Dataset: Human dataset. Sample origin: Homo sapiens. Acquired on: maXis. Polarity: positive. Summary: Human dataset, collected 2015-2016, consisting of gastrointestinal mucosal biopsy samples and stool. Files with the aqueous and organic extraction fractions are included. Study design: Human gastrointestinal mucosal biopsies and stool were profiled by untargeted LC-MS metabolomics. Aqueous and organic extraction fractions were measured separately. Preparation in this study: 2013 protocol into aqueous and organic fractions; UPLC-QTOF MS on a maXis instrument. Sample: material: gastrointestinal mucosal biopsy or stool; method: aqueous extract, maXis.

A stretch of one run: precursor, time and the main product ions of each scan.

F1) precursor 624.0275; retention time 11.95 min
m/z 393.965; h 4
m/z 475.988; h 3
m/z 477.984; h 5
m/z 540.001; h 13
m/z 558.011; h 5
m/z 622.025; h 100
m/z 624.028; h 3

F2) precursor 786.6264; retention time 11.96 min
m/z 109.097; h 5
m/z 113.130; h 6
m/z 169.197; h 5
m/z 175.107; h 4
m/z 175.129; h 4
m/z 177.112; h 12
m/z 184.072; h 100
m/z 185.079; h 7
m/z 213.219; h 5
m/z 235.164; h 6
m/z 257.247; h 11
m/z 285.281; h 4
m/z 301.270; h 5
m/z 345.304; h 4
m/z 403.345; h 4
m/z 603.525; h 4
m/z 605.558; h 4
m/z 786.629; h 6

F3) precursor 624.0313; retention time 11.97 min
m/z 393.970; h 3
m/z 475.991; h 4
m/z 477.987; h 5
m/z 540.004; h 13
m/z 558.016; h 5
m/z 622.029; h 100

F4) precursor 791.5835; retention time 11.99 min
m/z 170.196; h 1
m/z 184.073; h 15
m/z 185.076; h 1
m/z 186.073; h 1
m/z 247.204; h 1
m/z 328.192; h 1
m/z 339.285; h 1
m/z 427.110; h 1
m/z 524.378; h 1
m/z 603.534; h 1
m/z 604.534; h 1
m/z 605.551; h 2
m/z 606.554; h 1
m/z 622.441; h 1
m/z 707.136; h 1
m/z 753.282; h 1
m/z 788.618; h 1
m/z 791.583; h 100

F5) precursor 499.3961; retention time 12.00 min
m/z 105.033; h 3
m/z 157.023; h 3
m/z 177.966; h 3
m/z 191.101; h 3
m/z 197.085; h 2
m/z 208.939; h 3
m/z 273.162; h 3
m/z 289.163; h 4
m/z 327.720; h 3
m/z 334.986; h 3
m/z 359.756; h 3
m/z 371.987; h 3
m/z 383.296; h 3
m/z 389.250; h 3
m/z 390.237; h 3
m/z 497.276; h 7
m/z 497.338; h 3
m/z 499.395; h 100

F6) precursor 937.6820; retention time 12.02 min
m/z 117.096; h 3
m/z 148.982; h 3
m/z 161.121; h 3
m/z 173.122; h 2
m/z 185.124; h 3
m/z 258.255; h 3
m/z 284.815; h 4
m/z 366.135; h 3
m/z 382.696; h 2
m/z 437.915; h 3
m/z 520.659; h 2
m/z 630.824; h 3
m/z 675.874; h 2
m/z 740.612; h 2
m/z 761.349; h 3
m/z 803.897; h 2
m/z 808.022; h 3
m/z 937.684; h 100

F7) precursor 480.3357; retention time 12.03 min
m/z 79.925; h 14
m/z 102.064; h 15
m/z 108.052; h 17
m/z 122.095; h 15
m/z 124.082; h 15
m/z 133.087; h 16
m/z 155.100; h 21
m/z 162.010; h 16
m/z 173.093; h 15
m/z 195.944; h 17
m/z 225.046; h 24
m/z 248.920; h 14
m/z 249.904; h 14
m/z 250.070; h 14
m/z 259.135; h 14
m/z 345.188; h 23
m/z 399.281; h 14
m/z 480.337; h 100

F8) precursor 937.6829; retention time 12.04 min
m/z 97.106; h 3
m/z 99.084; h 3
m/z 105.066; h 2
m/z 133.085; h 2
m/z 151.115; h 3
m/z 160.985; h 2
m/z 213.223; h 5
m/z 224.152; h 2
m/z 258.251; h 2
m/z 321.249; h 3
m/z 323.215; h 2
m/z 490.291; h 2
m/z 496.105; h 2
m/z 519.250; h 3
m/z 560.726; h 3
m/z 795.824; h 2
m/z 933.737; h 2
m/z 937.686; h 100

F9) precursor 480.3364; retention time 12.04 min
m/z 144.086; h 26
m/z 177.115; h 44
m/z 189.003; h 24
m/z 199.022; h 21
m/z 225.045; h 29
m/z 238.968; h 20
m/z 244.842; h 21
m/z 254.249; h 20
m/z 289.167; h 39
m/z 295.272; h 21
m/z 308.115; h 51
m/z 313.254; h 21
m/z 345.184; h 22
m/z 364.180; h 20
m/z 375.732; h 21
m/z 432.156; h 26
m/z 473.765; h 25
m/z 480.339; h 100

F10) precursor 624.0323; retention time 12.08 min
m/z 393.969; h 4
m/z 477.989; h 5
m/z 540.005; h 14
m/z 558.015; h 5
m/z 622.029; h 100

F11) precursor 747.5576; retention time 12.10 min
m/z 124.995; h 1
m/z 161.082; h 1
m/z 170.200; h 1
m/z 184.073; h 6
m/z 185.081; h 2
m/z 215.227; h 1
m/z 302.289; h 1
m/z 312.996; h 1
m/z 351.244; h 1
m/z 374.186; h 1
m/z 481.320; h 1
m/z 483.778; h 1
m/z 529.200; h 1
m/z 558.005; h 1
m/z 713.876; h 1
m/z 722.148; h 1
m/z 745.506; h 1
m/z 747.556; h 100

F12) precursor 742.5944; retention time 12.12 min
m/z 113.131; h 27
m/z 117.090; h 21
m/z 131.071; h 14
m/z 133.082; h 19
m/z 135.099; h 21
m/z 169.192; h 31
m/z 175.131; h 33
m/z 184.070; h 25
m/z 191.123; h 28
m/z 213.219; h 91
m/z 214.226; h 22
m/z 221.132; h 21
m/z 257.244; h 20
m/z 301.273; h 100
m/z 302.272; h 34
m/z 359.206; h 20
m/z 359.312; h 35
m/z 360.318; h 16

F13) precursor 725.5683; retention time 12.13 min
m/z 111.113; h 12
m/z 117.089; h 21
m/z 133.087; h 12
m/z 135.116; h 9
m/z 162.920; h 10
m/z 169.192; h 61
m/z 175.128; h 18
m/z 176.132; h 15
m/z 184.070; h 100
m/z 185.074; h 12
m/z 213.218; h 11
m/z 213.252; h 12
m/z 241.250; h 11
m/z 251.190; h 9
m/z 257.249; h 14
m/z 301.270; h 32
m/z 329.303; h 18
m/z 359.306; h 14

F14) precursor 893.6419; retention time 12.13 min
m/z 127.145; h 2
m/z 143.107; h 2
m/z 169.193; h 2
m/z 177.114; h 2
m/z 199.126; h 2
m/z 231.094; h 2
m/z 263.836; h 1
m/z 347.166; h 2
m/z 446.510; h 2
m/z 470.031; h 2
m/z 519.262; h 2
m/z 669.919; h 2
m/z 750.794; h 2
m/z 765.363; h 2
m/z 815.485; h 2
m/z 831.806; h 2
m/z 891.638; h 2
m/z 893.642; h 100

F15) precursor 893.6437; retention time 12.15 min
m/z 107.030; h 1
m/z 114.132; h 1
m/z 115.136; h 1
m/z 117.094; h 1
m/z 125.050; h 1
m/z 169.194; h 2
m/z 199.915; h 1
m/z 301.267; h 1
m/z 333.170; h 1
m/z 373.234; h 1
m/z 429.151; h 1
m/z 449.835; h 1
m/z 585.163; h 1
m/z 609.314; h 1
m/z 730.730; h 1
m/z 777.732; h 1
m/z 855.995; h 1
m/z 893.645; h 100

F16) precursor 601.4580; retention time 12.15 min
m/z 141.096; h 1
m/z 160.038; h 1
m/z 184.888; h 2
m/z 210.882; h 1
m/z 258.929; h 1
m/z 259.166; h 1
m/z 294.909; h 1
m/z 333.193; h 2
m/z 357.058; h 1
m/z 400.974; h 3
m/z 437.027; h 1
m/z 505.426; h 1
m/z 568.383; h 1
m/z 594.887; h 2
m/z 597.396; h 1
m/z 598.432; h 1
m/z 599.380; h 2
m/z 601.457; h 100

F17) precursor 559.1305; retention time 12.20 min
m/z 209.027; h 4
m/z 223.062; h 5
m/z 224.065; h 8
m/z 225.057; h 7
m/z 227.041; h 4
m/z 268.995; h 3
m/z 282.049; h 3
m/z 283.046; h 6
m/z 285.008; h 5
m/z 287.005; h 5
m/z 299.061; h 3
m/z 301.058; h 5
m/z 355.068; h 4
m/z 356.073; h 3
m/z 357.070; h 8
m/z 358.071; h 3
m/z 557.434; h 25
m/z 559.131; h 100

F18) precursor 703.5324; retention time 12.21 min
m/z 124.095; h 2
m/z 128.973; h 2
m/z 141.998; h 2
m/z 170.005; h 2
m/z 184.072; h 19
m/z 185.033; h 2
m/z 188.012; h 2
m/z 199.035; h 3
m/z 237.111; h 2
m/z 338.189; h 8
m/z 339.199; h 4
m/z 359.208; h 2
m/z 375.210; h 3
m/z 419.256; h 2
m/z 425.932; h 2
m/z 426.831; h 3
m/z 623.562; h 3
m/z 703.532; h 100

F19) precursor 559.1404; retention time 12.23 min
m/z 223.066; h 7
m/z 224.066; h 6
m/z 225.065; h 6
m/z 226.048; h 3
m/z 227.046; h 4
m/z 281.056; h 3
m/z 283.052; h 4
m/z 285.015; h 3
m/z 285.053; h 3
m/z 287.014; h 5
m/z 299.067; h 4
m/z 300.071; h 3
m/z 301.065; h 4
m/z 356.077; h 4
m/z 357.074; h 12
m/z 358.073; h 5
m/z 557.447; h 10
m/z 559.140; h 100

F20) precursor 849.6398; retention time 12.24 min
m/z 113.132; h 1
m/z 133.091; h 1
m/z 178.115; h 3
m/z 197.228; h 1
m/z 223.114; h 1
m/z 257.254; h 2
m/z 270.144; h 1
m/z 307.992; h 1
m/z 493.842; h 1
m/z 520.021; h 1
m/z 553.390; h 1
m/z 681.728; h 1
m/z 689.661; h 1
m/z 834.702; h 1
m/z 834.789; h 1
m/z 845.684; h 1
m/z 847.512; h 1
m/z 849.640; h 100

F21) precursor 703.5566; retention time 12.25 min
m/z 108.088; h 1
m/z 120.084; h 1
m/z 129.110; h 1
m/z 141.976; h 1
m/z 174.004; h 1
m/z 184.024; h 1
m/z 184.079; h 8
m/z 198.034; h 1
m/z 311.967; h 1
m/z 338.199; h 3
m/z 357.217; h 1
m/z 370.195; h 1
m/z 375.237; h 1
m/z 376.253; h 1
m/z 439.948; h 1
m/z 497.720; h 1
m/z 508.510; h 1
m/z 703.556; h 100

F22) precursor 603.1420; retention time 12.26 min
m/z 165.097; h 4
m/z 184.897; h 3
m/z 202.026; h 3
m/z 234.909; h 3
m/z 241.061; h 4
m/z 273.118; h 3
m/z 273.164; h 4
m/z 339.269; h 4
m/z 360.044; h 3
m/z 385.279; h 4
m/z 419.230; h 3
m/z 421.305; h 4
m/z 482.219; h 3
m/z 491.057; h 3
m/z 493.061; h 3
m/z 532.691; h 3
m/z 601.486; h 100
m/z 603.140; h 67

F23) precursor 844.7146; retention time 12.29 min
m/z 111.122; h 25
m/z 133.095; h 22
m/z 161.131; h 21
m/z 169.204; h 35
m/z 175.143; h 46
m/z 177.123; h 45
m/z 184.088; h 34
m/z 213.232; h 51
m/z 257.259; h 100
m/z 285.294; h 21
m/z 299.206; h 22
m/z 301.291; h 50
m/z 305.995; h 21
m/z 403.359; h 43
m/z 404.365; h 26
m/z 461.408; h 23
m/z 661.650; h 27
m/z 844.714; h 30

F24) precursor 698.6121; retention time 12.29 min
m/z 115.082; h 35
m/z 125.142; h 29
m/z 131.115; h 74
m/z 133.926; h 31
m/z 169.203; h 56
m/z 184.083; h 45
m/z 185.082; h 29
m/z 197.235; h 29
m/z 213.230; h 41
m/z 237.124; h 32
m/z 257.259; h 100
m/z 263.140; h 29
m/z 288.919; h 32
m/z 315.310; h 41
m/z 325.773; h 33
m/z 391.355; h 37
m/z 559.161; h 43
m/z 698.615; h 30

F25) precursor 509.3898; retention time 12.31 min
m/z 95.091; h 6
m/z 114.100; h 6
m/z 119.999; h 7
m/z 123.133; h 7
m/z 147.074; h 7
m/z 179.137; h 6
m/z 189.097; h 6
m/z 289.181; h 12
m/z 351.106; h 9
m/z 363.046; h 6
m/z 363.221; h 7
m/z 384.722; h 6
m/z 387.758; h 6
m/z 403.016; h 11
m/z 425.807; h 6
m/z 436.352; h 8
m/z 486.585; h 8
m/z 509.388; h 100

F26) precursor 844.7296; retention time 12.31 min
m/z 113.142; h 15
m/z 117.098; h 38
m/z 169.210; h 20
m/z 170.210; h 24
m/z 175.145; h 19
m/z 177.123; h 32
m/z 184.085; h 20
m/z 213.236; h 22
m/z 219.172; h 16
m/z 235.167; h 18
m/z 257.265; h 100
m/z 265.183; h 25
m/z 285.296; h 19
m/z 301.296; h 21
m/z 302.297; h 19
m/z 403.373; h 40
m/z 661.654; h 27
m/z 844.739; h 21

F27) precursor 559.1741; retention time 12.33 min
m/z 223.082; h 3
m/z 227.055; h 4
m/z 268.019; h 4
m/z 281.070; h 4
m/z 285.045; h 3
m/z 300.083; h 3
m/z 301.090; h 4
m/z 327.890; h 3
m/z 349.074; h 3
m/z 355.093; h 3
m/z 357.093; h 5
m/z 358.098; h 5
m/z 473.458; h 3
m/z 557.482; h 100
m/z 559.172; h 49

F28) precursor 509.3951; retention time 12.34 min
m/z 133.095; h 8
m/z 167.046; h 8
m/z 171.051; h 7
m/z 206.215; h 7
m/z 210.078; h 8
m/z 232.164; h 8
m/z 255.178; h 7
m/z 257.891; h 7
m/z 284.967; h 7
m/z 285.154; h 7
m/z 285.971; h 7
m/z 289.180; h 12
m/z 301.232; h 8
m/z 331.876; h 7
m/z 347.227; h 8
m/z 366.972; h 8
m/z 473.393; h 8
m/z 509.394; h 100

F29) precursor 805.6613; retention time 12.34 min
m/z 125.145; h 2
m/z 137.166; h 2
m/z 159.165; h 2
m/z 169.145; h 2
m/z 184.088; h 9
m/z 198.249; h 2
m/z 214.247; h 2
m/z 264.897; h 2
m/z 302.297; h 2
m/z 312.272; h 2
m/z 359.083; h 2
m/z 381.760; h 2
m/z 389.779; h 2
m/z 397.101; h 2
m/z 461.176; h 2
m/z 582.985; h 2
m/z 642.485; h 2
m/z 805.662; h 100

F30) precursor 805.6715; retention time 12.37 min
m/z 116.090; h 1
m/z 127.158; h 1
m/z 184.088; h 3
m/z 191.159; h 1
m/z 202.065; h 2
m/z 241.280; h 1
m/z 291.042; h 1
m/z 303.306; h 2
m/z 315.290; h 1
m/z 347.071; h 1
m/z 397.193; h 1
m/z 503.377; h 1
m/z 557.544; h 1
m/z 579.612; h 1
m/z 583.433; h 1
m/z 759.807; h 1
m/z 802.728; h 1
m/z 805.674; h 100
